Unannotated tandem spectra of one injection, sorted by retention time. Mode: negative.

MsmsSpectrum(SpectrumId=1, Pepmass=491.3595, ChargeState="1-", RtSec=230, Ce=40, mz_array=np.array([92.470, 111.253, 149.139, 301.782, 306.182]), intensity_array=np.array([39, 45, 43, 100, 41]))

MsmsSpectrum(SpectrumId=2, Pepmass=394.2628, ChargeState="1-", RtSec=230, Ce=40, mz_array=np.array([61.987, 155.682, 278.312, 291.945]), intensity_array=np.array([100, 15, 13, 14]))

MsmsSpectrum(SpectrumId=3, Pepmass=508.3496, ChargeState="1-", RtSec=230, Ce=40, mz_array=np.array([61.987, 71.305, 75.538, 77.254, 153.714, 162.233, 174.643, 330.330]), intensity_array=np.array([100, 14, 14, 15, 14, 15, 15, 15]))

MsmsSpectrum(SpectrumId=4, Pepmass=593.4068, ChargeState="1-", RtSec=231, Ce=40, mz_array=np.array([86.020, 301.783, 321.922, 484.469]), intensity_array=np.array([76, 100, 82, 92]))

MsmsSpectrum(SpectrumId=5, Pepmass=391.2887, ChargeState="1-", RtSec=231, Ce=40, mz_array=np.array([59.013, 301.786, 331.268]), intensity_array=np.array([100, 4, 2]))

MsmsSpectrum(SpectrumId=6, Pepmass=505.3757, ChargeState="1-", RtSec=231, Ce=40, mz_array=np.array([59.013, 74.078, 74.952, 301.806, 354.409, 410.501, 445.355]), intensity_array=np.array([100, 3, 4, 9, 4, 3, 11]))

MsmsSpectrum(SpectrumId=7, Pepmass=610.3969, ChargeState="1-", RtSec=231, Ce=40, mz_array=np.array([61.987, 86.015, 249.094, 301.772, 301.812, 337.120]), intensity_array=np.array([100, 7, 7, 11, 17, 7]))

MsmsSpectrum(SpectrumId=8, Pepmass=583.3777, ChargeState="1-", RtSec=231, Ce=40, mz_array=np.array([56.008, 78.882, 107.451, 114.215, 176.266, 303.981]), intensity_array=np.array([87, 83, 91, 100, 91, 90]))

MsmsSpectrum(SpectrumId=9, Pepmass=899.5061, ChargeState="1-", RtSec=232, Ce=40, mz_array=np.array([78.958, 96.968, 152.995, 171.006, 238.099, 253.219, 279.234, 297.862, 301.808, 389.211, 513.656, 594.714, 756.672, 899.504]), intensity_array=np.array([100, 14, 30, 34, 13, 33, 17, 14, 55, 14, 16, 14, 19, 26]))

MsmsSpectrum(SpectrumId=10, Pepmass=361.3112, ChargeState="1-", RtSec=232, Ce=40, mz_array=np.array([50.642, 54.606, 97.064, 97.661, 301.793, 361.312]), intensity_array=np.array([3, 2, 3, 3, 6, 100]))

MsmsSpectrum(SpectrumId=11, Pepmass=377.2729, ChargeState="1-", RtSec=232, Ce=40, mz_array=np.array([98.063, 219.033, 238.057, 301.802]), intensity_array=np.array([43, 42, 49, 100]))

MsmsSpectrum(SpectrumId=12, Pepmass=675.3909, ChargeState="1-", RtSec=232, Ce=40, mz_array=np.array([61.987, 199.002, 244.728, 301.780, 318.022, 324.387, 333.235, 601.404]), intensity_array=np.array([100, 5, 4, 5, 4, 4, 4, 5]))

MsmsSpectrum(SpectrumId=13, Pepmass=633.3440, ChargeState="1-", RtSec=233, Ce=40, mz_array=np.array([61.987, 98.923, 118.922, 130.115, 301.769, 301.811, 318.955, 472.078]), intensity_array=np.array([100, 5, 6, 6, 14, 17, 5, 5]))

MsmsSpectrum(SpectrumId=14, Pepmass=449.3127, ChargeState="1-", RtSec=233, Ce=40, mz_array=np.array([84.063, 246.920, 301.776, 301.819]), intensity_array=np.array([31, 31, 100, 52]))

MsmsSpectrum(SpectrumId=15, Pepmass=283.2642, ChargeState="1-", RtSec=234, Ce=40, mz_array=np.array([283.190, 283.264]), intensity_array=np.array([1, 100]))

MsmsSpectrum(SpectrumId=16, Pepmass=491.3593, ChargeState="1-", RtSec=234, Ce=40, mz_array=np.array([55.965, 78.887, 122.160, 162.093, 301.801, 367.358]), intensity_array=np.array([32, 33, 33, 33, 100, 61]))

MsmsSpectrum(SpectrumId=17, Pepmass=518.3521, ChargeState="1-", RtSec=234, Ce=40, mz_array=np.array([101.959, 109.885, 121.954, 233.053, 288.231, 301.789, 367.358, 518.352]), intensity_array=np.array([7, 8, 58, 7, 8, 9, 40, 100]))

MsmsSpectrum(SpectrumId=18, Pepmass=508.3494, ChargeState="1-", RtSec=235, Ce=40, mz_array=np.array([59.013, 61.987, 206.132, 241.816, 276.800, 301.796, 307.243]), intensity_array=np.array([10, 100, 10, 9, 11, 19, 10]))

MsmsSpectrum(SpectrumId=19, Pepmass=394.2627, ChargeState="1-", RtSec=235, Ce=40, mz_array=np.array([61.987, 70.089, 76.111, 91.079, 301.225, 301.788, 324.958]), intensity_array=np.array([100, 6, 7, 8, 7, 16, 8]))

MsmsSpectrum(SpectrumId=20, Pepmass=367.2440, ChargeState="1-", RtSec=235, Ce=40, mz_array=np.array([51.098, 58.784, 68.208, 75.628, 80.297, 86.569, 301.797]), intensity_array=np.array([34, 33, 39, 34, 34, 39, 100]))

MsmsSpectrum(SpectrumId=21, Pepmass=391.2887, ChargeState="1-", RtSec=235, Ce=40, mz_array=np.array([59.013, 301.776, 301.818]), intensity_array=np.array([100, 5, 3]))

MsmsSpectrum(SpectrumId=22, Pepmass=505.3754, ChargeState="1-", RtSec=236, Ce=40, mz_array=np.array([59.013, 67.200, 101.581, 301.802, 445.355]), intensity_array=np.array([100, 2, 3, 12, 5]))

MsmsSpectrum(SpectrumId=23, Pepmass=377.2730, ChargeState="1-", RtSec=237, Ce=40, mz_array=np.array([63.849, 77.221, 87.815, 113.232, 152.231, 175.969, 301.803]), intensity_array=np.array([59, 67, 62, 69, 58, 57, 100]))

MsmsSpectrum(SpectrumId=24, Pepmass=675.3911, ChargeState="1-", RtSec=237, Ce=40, mz_array=np.array([61.987, 67.091, 80.880, 94.990, 143.177, 146.004, 301.798, 543.432]), intensity_array=np.array([100, 5, 4, 4, 4, 4, 7, 5]))

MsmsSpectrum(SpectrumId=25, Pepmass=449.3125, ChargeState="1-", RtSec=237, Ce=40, mz_array=np.array([66.980, 127.161, 268.923, 301.789]), intensity_array=np.array([36, 42, 44, 100]))

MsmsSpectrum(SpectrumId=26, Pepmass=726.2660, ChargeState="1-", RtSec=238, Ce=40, mz_array=np.array([61.987, 68.995, 112.984, 168.989, 212.979, 284.260, 609.649]), intensity_array=np.array([33, 77, 64, 100, 32, 81, 26]))

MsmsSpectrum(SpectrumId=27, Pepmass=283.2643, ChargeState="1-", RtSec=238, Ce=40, mz_array=np.array([283.192, 283.264, 283.341, 283.354]), intensity_array=np.array([1, 100, 1, 1]))

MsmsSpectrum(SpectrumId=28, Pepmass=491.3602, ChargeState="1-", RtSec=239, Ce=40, mz_array=np.array([52.079, 103.966, 152.080, 300.161, 301.779, 457.935]), intensity_array=np.array([24, 22, 28, 21, 100, 23]))

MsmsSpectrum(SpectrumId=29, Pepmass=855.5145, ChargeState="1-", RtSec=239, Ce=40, mz_array=np.array([78.958, 96.969, 152.995, 241.013, 253.218, 283.243, 301.789, 317.249, 327.231, 640.973, 855.513]), intensity_array=np.array([46, 13, 25, 14, 23, 17, 20, 76, 62, 12, 100]))

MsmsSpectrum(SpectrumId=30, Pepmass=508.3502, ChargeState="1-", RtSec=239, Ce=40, mz_array=np.array([52.912, 59.013, 61.987, 82.981, 301.783, 475.840]), intensity_array=np.array([14, 17, 100, 12, 22, 16]))

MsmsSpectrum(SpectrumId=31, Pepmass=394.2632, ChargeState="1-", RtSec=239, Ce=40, mz_array=np.array([57.088, 61.987, 86.019, 86.063, 173.814, 180.221, 286.890, 301.773, 301.814]), intensity_array=np.array([14, 100, 15, 13, 14, 15, 15, 51, 32]))

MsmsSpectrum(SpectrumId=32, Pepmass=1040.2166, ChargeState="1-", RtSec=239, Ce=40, mz_array=np.array([148.121, 218.164, 301.779, 325.775, 352.781, 460.518, 618.617]), intensity_array=np.array([65, 75, 100, 63, 64, 77, 76]))

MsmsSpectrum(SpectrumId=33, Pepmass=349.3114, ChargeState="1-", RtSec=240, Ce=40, mz_array=np.array([54.192, 58.123, 87.151, 106.301, 301.789, 349.312]), intensity_array=np.array([12, 12, 12, 12, 70, 100]))

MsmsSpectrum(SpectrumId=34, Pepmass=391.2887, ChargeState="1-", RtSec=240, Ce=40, mz_array=np.array([59.013, 301.777, 301.810, 331.268]), intensity_array=np.array([100, 2, 2, 2]))

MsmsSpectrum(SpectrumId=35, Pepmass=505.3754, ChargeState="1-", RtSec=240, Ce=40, mz_array=np.array([59.013, 301.800, 331.271, 368.363, 397.756, 415.413, 445.354]), intensity_array=np.array([100, 5, 3, 5, 3, 2, 6]))

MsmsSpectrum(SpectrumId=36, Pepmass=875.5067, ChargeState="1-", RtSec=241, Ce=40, mz_array=np.array([255.233, 301.772, 301.811, 327.232, 506.837, 510.886, 618.884, 676.166, 793.502]), intensity_array=np.array([100, 38, 49, 44, 25, 24, 21, 29, 75]))

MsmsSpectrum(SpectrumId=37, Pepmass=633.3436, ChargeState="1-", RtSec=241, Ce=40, mz_array=np.array([61.987, 301.792, 313.149, 604.425]), intensity_array=np.array([100, 13, 5, 6]))

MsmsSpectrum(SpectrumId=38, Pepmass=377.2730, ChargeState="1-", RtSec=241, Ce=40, mz_array=np.array([69.107, 95.401, 106.700, 135.302, 143.758, 162.210, 190.462, 228.497, 301.793, 366.324]), intensity_array=np.array([23, 24, 29, 28, 24, 24, 27, 28, 100, 25]))

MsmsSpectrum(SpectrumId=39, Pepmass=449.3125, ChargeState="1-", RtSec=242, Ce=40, mz_array=np.array([54.034, 256.984, 301.787, 355.246]), intensity_array=np.array([11, 13, 100, 12]))

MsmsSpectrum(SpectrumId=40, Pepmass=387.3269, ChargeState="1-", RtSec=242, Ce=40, mz_array=np.array([59.013, 62.944, 242.155, 259.313, 286.252, 301.792, 303.871, 387.327]), intensity_array=np.array([8, 3, 3, 3, 3, 4, 3, 100]))

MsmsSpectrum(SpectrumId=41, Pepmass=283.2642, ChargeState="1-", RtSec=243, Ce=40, mz_array=np.array([283.190, 283.264]), intensity_array=np.array([1, 100]))

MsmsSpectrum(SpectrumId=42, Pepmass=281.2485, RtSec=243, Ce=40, mz_array=np.array([281.248]), intensity_array=np.array([100]))

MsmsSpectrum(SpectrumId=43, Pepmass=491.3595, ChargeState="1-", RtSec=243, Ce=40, mz_array=np.array([73.032, 91.881, 301.283, 301.779, 308.850, 318.096, 400.167]), intensity_array=np.array([16, 20, 19, 100, 18, 18, 19]))

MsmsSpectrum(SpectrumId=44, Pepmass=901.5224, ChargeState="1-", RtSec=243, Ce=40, mz_array=np.array([86.023, 169.803, 211.966, 281.249, 283.244, 301.801, 327.233, 685.221, 749.203, 819.518]), intensity_array=np.array([7, 9, 8, 100, 10, 36, 32, 10, 9, 88]))

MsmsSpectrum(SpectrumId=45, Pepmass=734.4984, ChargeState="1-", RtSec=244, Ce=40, mz_array=np.array([57.074, 59.013, 72.995, 80.909, 105.970, 154.111, 199.169, 225.186, 227.201, 253.217, 260.814, 301.788, 660.464, 696.529]), intensity_array=np.array([11, 51, 12, 12, 12, 13, 26, 100, 66, 45, 15, 50, 70, 13]))

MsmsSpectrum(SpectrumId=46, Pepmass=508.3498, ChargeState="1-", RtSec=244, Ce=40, mz_array=np.array([59.013, 61.987, 167.215, 301.772, 301.806]), intensity_array=np.array([36, 100, 18, 29, 25]))

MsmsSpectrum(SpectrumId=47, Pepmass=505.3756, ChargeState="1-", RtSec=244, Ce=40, mz_array=np.array([59.013, 301.803, 331.267, 445.353]), intensity_array=np.array([100, 3, 2, 7]))

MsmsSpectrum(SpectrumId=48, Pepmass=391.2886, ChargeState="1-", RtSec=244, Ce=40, mz_array=np.array([59.013, 301.800]), intensity_array=np.array([100, 10]))

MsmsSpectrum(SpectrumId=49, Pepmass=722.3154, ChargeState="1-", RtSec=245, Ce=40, mz_array=np.array([116.037, 301.795, 311.973, 321.317, 365.305, 383.319, 402.940, 722.317]), intensity_array=np.array([26, 39, 30, 100, 61, 69, 24, 35]))

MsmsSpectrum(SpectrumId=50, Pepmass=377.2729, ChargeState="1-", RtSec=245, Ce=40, mz_array=np.array([61.034, 63.046, 75.045, 274.758, 301.773, 301.806, 352.178]), intensity_array=np.array([76, 63, 73, 83, 94, 100, 77]))

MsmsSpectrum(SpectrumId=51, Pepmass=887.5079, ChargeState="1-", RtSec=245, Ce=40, mz_array=np.array([152.863, 281.249, 301.777, 301.810, 305.305, 327.234, 435.749, 512.215, 819.527]), intensity_array=np.array([33, 100, 38, 35, 31, 43, 32, 34, 81]))

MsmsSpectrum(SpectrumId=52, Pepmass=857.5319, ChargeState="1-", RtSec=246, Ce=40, mz_array=np.array([60.064, 78.958, 119.021, 152.995, 241.011, 279.232, 283.244, 301.776, 301.810, 319.264, 327.233, 333.400, 518.307, 857.527]), intensity_array=np.array([8, 20, 9, 16, 10, 15, 11, 14, 12, 100, 43, 11, 9, 54]))

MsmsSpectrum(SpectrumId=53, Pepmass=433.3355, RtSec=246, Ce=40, mz_array=np.array([59.013, 218.992, 301.778, 311.820]), intensity_array=np.array([100, 17, 19, 16]))

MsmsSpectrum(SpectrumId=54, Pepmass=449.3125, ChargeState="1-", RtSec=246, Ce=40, mz_array=np.array([72.068, 100.138, 122.974, 127.930, 175.895, 297.796, 301.792]), intensity_array=np.array([23, 18, 17, 18, 21, 18, 100]))

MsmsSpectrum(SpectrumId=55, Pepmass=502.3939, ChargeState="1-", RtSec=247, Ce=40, mz_array=np.array([79.956, 80.964, 106.980, 189.784, 301.793, 316.684, 502.393]), intensity_array=np.array([23, 5, 8, 4, 6, 5, 100]))

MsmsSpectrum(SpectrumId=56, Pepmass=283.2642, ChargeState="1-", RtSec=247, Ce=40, mz_array=np.array([212.020, 283.264]), intensity_array=np.array([1, 100]))

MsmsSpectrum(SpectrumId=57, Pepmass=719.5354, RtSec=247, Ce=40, mz_array=np.array([59.013, 78.958, 152.995, 168.042, 227.201, 253.217, 253.248, 255.233, 281.249, 645.501]), intensity_array=np.array([2, 36, 7, 9, 11, 100, 3, 93, 16, 22]))

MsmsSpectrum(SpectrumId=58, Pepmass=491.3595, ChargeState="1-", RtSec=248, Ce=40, mz_array=np.array([96.361, 107.460, 113.437, 115.570, 118.122, 139.455, 140.299, 165.431, 301.804]), intensity_array=np.array([26, 29, 23, 28, 21, 27, 24, 24, 100]))

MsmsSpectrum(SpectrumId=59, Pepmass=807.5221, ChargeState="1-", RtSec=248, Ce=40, mz_array=np.array([78.958, 123.003, 243.903, 267.235, 269.249, 279.235, 281.250, 301.793, 317.248, 327.234, 807.519]), intensity_array=np.array([30, 18, 22, 29, 66, 32, 42, 100, 33, 37, 48]))

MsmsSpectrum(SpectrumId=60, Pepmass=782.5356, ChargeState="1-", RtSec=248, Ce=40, mz_array=np.array([61.987, 78.958, 222.224, 291.290, 299.259, 301.780, 301.809, 303.234, 782.535]), intensity_array=np.array([19, 21, 19, 15, 46, 15, 18, 100, 42]))

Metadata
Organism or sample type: Homo sapiens; Rickettsia parkeri
Acquired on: Thermo Q Exactive HF hybrid Orbitrap
Time: 4 days
Treatment: Rickettsia parkeri infection
Strain: A549
Material: A549 cells
Title: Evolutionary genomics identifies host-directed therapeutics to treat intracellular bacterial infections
